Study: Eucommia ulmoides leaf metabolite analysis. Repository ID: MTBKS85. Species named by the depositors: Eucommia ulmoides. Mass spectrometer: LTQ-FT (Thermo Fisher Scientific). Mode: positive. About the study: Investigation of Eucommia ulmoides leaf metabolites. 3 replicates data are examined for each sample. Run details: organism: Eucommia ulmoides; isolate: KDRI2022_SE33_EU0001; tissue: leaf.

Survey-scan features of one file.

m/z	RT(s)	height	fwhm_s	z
551.192	1712	2.0e4	13	-
653.175	1712	1.4e4	11	-
488.271	1714	5.0e4	13	-
493.226	1716	6.9e4	11	-
567.098	1716	4.4e4	13	1
589.080	1716	1.5e4	18	-
758.209	1718	3.6e4	23	1
806.273	1718	3.4e4	11	1
763.164	1718	2.4e4	25	1
741.146	1718	2.2e4	22	1
741.170	1718	2.0e4	25	1
451.608	1718	1.7e4	23	-
497.200	1718	1.7e4	14	-
867.215	1720	3.5e4	20	1
811.228	1720	2.7e4	14	-
492.244	1720	2.4e4	14	1
789.246	1720	2.3e4	14	1
713.156	1723	6.9e4	14	1
419.170	1723	2.7e4	20	1
810.400	1723	2.6e4	215	-
581.223	1723	1.7e4	11	1
713.143	1723	1.3e4	11	-
621.206	1725	1.4e4	20	-
339.107	1732	1.6e4	11	1
339.108	1736	3.4e4	9	1
361.090	1736	1.6e4	11	-
477.151	1738	4.1e4	21	1
543.242	1740	4.5e4	11	1
782.324	1740	2.3e4	19	1
787.279	1740	2.0e4	21	1
552.208	1740	1.9e4	15	-
499.133	1740	1.5e4	17	-
415.150	1740	1.5e4	15	-
329.157	1743	2.0e4	9	-
236.184	1743	1.5e4	15	-
557.163	1745	1.9e4	15	-
481.098	1747	7.2e4	11	1
799.342	1747	3.2e4	11	1
347.159	1747	2.1e4	13	-
271.189	1747	1.7e4	17	1
